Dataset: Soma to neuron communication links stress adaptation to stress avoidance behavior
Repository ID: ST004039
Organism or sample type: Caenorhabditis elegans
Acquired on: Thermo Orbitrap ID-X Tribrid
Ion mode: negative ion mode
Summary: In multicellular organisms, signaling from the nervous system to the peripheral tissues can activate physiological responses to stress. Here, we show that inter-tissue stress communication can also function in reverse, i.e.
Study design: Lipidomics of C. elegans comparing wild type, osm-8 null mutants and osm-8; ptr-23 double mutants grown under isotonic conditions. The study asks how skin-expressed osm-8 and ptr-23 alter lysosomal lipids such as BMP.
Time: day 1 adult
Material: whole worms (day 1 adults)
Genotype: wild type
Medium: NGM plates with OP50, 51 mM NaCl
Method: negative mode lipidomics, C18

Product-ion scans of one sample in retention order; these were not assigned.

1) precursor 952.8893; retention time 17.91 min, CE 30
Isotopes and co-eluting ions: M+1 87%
668.619|100
281.249|20
669.626|18
383.352|15
267.234|14
122.911|7
268.236|7
426.396|6

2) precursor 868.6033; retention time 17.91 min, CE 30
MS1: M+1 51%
267.233|100
786.604|34
339.327|33
295.265|24
787.604|9
536.372|9
311.297|7
268.238|6
281.250|5
668.618|5
340.329|4
199.061|4
199.099|3
140.012|3
137.004|3
220.220|3

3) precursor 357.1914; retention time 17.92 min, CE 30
59.014|100
357.189|59
87.009|34
143.072|27
61.905|27

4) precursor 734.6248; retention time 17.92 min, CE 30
473.032|100
293.015|99
157.006|94
133.910|93
515.993|91
583.480|91
364.173|88
483.276|86
212.990|85
90.974|84
215.923|83
233.211|83
421.879|83
112.986|82
282.005|81
408.918|81
519.621|80
196.240|79
296.263|78
333.836|77
531.540|77
427.476|77

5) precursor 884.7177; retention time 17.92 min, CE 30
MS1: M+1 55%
215.092|100
664.624|48
668.626|23
267.234|22
224.888|21
161.968|20
196.150|20
306.065|20
578.756|19
414.740|19
706.774|18
244.106|17
172.893|16

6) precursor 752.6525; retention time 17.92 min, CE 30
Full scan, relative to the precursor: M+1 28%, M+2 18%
83.025|100
568.360|18
100.934|18
222.234|17
646.046|16
158.133|16
381.207|15
253.717|15

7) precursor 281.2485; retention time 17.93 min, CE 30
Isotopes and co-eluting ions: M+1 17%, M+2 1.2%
281.249|100
281.183|1
281.330|1
281.141|1
281.312|1

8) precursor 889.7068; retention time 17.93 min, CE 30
829.684|100
815.665|57
168.042|28
816.668|17
181.053|16
649.628|15
101.025|15

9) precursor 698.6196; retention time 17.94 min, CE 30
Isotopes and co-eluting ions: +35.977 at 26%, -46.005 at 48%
639.607|100
321.312|54
78.458|49

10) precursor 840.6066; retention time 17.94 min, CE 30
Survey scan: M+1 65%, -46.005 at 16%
281.249|100
309.279|87
758.607|78
295.264|64
759.609|18
296.270|11
494.363|9
108.993|8
95.106|7
229.169|7

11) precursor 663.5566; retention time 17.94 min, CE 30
158.977|100
533.293|76
354.689|75
100.934|68
247.217|64
108.005|63

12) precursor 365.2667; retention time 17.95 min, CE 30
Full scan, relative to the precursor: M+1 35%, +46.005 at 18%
283.264|100
365.269|21
77.076|10
80.039|10

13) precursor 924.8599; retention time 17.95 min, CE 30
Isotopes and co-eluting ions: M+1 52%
668.616|100
422.653|51
894.410|49
483.003|45
135.845|39

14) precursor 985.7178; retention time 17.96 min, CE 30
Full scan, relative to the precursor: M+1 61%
141.017|100
829.682|43
168.043|14
830.689|8
784.632|4
851.677|4
758.601|3
587.320|2
281.838|2
380.031|2

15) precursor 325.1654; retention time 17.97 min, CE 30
325.168|100
281.213|62
274.797|44
94.902|38

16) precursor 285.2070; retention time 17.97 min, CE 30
285.209|100
59.014|98
121.029|37
79.940|20
210.880|18

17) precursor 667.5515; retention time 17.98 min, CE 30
607.586|100
608.595|44
383.354|29
426.396|17
253.217|15
438.397|15
364.359|14
606.580|13
365.362|11
577.578|10
576.570|8
337.350|8
356.041|7
320.169|7
168.128|7

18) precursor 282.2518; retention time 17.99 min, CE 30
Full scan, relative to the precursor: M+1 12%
282.252|100
201.026|7
205.539|6
53.673|6
98.786|6

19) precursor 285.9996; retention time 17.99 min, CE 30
59.014|100
198.883|20
237.913|17
111.922|16

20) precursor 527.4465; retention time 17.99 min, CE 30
527.448|100
59.014|13
61.988|12
212.759|5
364.245|4

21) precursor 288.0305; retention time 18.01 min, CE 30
59.014|100
227.973|17
203.973|11
185.963|5
228.981|4

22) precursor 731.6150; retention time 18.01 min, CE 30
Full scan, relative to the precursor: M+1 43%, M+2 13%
282.254|100
281.250|84
283.264|77
118.953|38
573.012|35
642.905|35

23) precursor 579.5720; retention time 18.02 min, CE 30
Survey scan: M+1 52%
579.573|100
61.988|9
183.801|4
347.980|4
151.119|3
100.933|3

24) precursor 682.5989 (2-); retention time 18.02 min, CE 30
622.577|100
623.588|21
188.061|18
431.271|18
160.231|18
436.671|18
209.196|17
520.652|17
205.131|16

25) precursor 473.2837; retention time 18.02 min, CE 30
473.282|100
59.014|23
87.009|10
113.061|9
421.249|8
143.072|7
95.092|7
130.948|7

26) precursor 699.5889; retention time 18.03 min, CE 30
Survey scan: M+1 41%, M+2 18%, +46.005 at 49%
639.613|100
116.117|15
504.067|14
256.194|14

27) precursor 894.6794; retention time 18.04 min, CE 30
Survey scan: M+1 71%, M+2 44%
858.700|100
279.234|84
466.430|72
438.396|49
101.024|41
531.515|36
778.766|34

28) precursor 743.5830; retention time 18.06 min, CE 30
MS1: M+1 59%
295.265|100
281.249|83
121.030|82
269.249|72
282.253|53
297.276|47
248.892|44
91.004|41
246.069|37
117.960|35

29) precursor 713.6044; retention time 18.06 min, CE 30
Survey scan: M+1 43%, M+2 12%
653.622|100
652.620|25
423.403|7
654.623|5
651.614|5
411.400|5
410.397|4
486.040|4
485.945|4
146.026|4
347.199|3
189.773|3

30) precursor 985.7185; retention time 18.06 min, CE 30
141.017|100
829.689|34
830.681|13
168.044|9
361.953|8
621.218|8
160.168|7

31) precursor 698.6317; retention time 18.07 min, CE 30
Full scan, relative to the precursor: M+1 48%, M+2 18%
638.607|100
652.617|18
639.608|16
198.607|8
91.385|7

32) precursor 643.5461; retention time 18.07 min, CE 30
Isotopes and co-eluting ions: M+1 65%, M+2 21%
643.547|100
175.927|11
515.398|11
348.167|11
113.061|10

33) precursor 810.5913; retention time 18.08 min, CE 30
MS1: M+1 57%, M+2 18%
100.934|100
158.975|71
159.066|6
97.066|4
101.025|3
101.934|3
159.977|3
115.921|2

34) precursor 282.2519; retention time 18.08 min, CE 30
282.252|100
201.027|13
104.991|7
265.934|7

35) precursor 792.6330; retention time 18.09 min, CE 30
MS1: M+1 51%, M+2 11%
141.017|100
650.611|3

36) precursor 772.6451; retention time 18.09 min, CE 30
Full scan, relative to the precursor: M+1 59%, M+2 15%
121.029|100
650.610|77
651.609|13
408.385|4
602.584|4
254.250|2
337.346|2
122.033|2
632.592|2
772.638|2

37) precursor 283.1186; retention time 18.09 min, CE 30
201.025|100

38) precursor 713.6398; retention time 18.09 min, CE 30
653.623|100
652.618|15
411.403|8
654.631|7
410.396|6
651.616|6
423.402|6
253.217|5
368.358|4
635.612|4
422.401|4
409.389|3
254.221|3
605.599|3
367.363|3
617.608|2
621.599|2
408.388|2

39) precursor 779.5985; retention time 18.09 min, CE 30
779.604|100
100.934|39
219.067|39
127.040|35
764.576|29
128.011|24
158.977|22
595.401|16
616.511|16

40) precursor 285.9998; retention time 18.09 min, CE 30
59.014|100
51.225|22
78.233|20
85.399|20
111.643|20
136.566|19

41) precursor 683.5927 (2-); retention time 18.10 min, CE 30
623.605|100
466.511|13
325.290|12
174.888|11

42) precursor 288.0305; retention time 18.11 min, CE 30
59.014|100
227.973|15
203.974|11
185.964|4
228.981|4

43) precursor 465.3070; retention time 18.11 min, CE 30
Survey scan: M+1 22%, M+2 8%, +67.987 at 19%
59.014|100
405.285|47
61.988|13
440.488|12
197.087|10
101.849|9

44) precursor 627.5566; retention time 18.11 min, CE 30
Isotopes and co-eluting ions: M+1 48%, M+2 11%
100.933|100
318.034|92
199.351|91
83.544|90
94.827|90
130.023|89
96.779|87
149.530|83

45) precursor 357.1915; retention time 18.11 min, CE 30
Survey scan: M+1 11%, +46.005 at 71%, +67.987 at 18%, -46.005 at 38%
59.014|100
357.190|78
305.727|33

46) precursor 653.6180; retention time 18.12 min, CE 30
653.620|100
411.403|10
423.402|9
410.398|8
605.595|6
409.388|6
635.616|5
368.362|4
422.402|3
339.354|3
621.587|3
253.216|3
367.353|2
617.600|2
426.387|2
385.361|2
338.350|2
285.261|2
254.251|2
255.252|2
100.934|2
241.219|2

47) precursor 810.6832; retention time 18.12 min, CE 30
100.933|100
158.975|70
159.066|5
97.066|5
101.934|4
159.975|4
101.024|2
159.030|2

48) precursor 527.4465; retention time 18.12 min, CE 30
527.448|100
121.030|10
61.988|8
59.014|7
96.977|7
242.728|6
307.059|5

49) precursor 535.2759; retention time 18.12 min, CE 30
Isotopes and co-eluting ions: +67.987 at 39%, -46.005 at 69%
59.014|100
61.988|77
304.581|53
190.288|48

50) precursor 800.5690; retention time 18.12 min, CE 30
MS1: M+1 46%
281.249|100
339.327|31
309.280|23
148.953|15
295.264|9
311.295|8
140.011|6
536.371|4
196.039|4
325.312|3
282.252|3
337.313|2
267.234|2

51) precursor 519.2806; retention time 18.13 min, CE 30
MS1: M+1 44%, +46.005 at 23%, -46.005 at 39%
59.014|100
87.009|74
81.007|73
214.986|57
225.932|54

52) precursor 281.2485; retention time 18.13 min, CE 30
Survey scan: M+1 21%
281.249|100
281.183|1
281.141|1
281.331|1

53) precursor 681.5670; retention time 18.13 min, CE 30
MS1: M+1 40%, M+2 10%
621.603|100
379.378|16
378.373|12
591.593|11
397.368|10
620.600|9
622.598|8
589.577|7
353.361|6
223.207|6
440.412|4
249.223|4
352.358|4
335.331|3
573.583|3
621.733|3
452.413|3
224.210|3
253.217|3
351.362|3
336.337|2
393.391|2

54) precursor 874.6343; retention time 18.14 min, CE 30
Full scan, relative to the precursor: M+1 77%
141.017|100
800.680|91
801.681|83
168.043|39
107.133|30
129.128|30
425.700|28
116.998|28
219.067|23

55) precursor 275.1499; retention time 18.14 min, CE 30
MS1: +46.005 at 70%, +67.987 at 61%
59.014|100
275.152|79
117.943|36

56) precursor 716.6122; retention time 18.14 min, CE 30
279.234|100
656.053|95
582.273|91
626.026|80

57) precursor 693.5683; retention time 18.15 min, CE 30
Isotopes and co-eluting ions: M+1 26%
650.606|100
83.025|41
394.293|29
466.089|29
157.814|28

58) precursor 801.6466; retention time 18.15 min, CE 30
281.249|100
282.252|67
339.327|27
340.330|24
140.012|11
309.281|6
310.283|6
196.039|3
295.266|3
536.376|3
148.953|3
296.269|2
283.256|2

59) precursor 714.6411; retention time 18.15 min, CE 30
654.627|100
653.627|26
294.187|18
411.407|17
185.205|16
281.248|15

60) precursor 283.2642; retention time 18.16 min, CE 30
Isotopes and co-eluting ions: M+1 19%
283.264|100
283.197|1
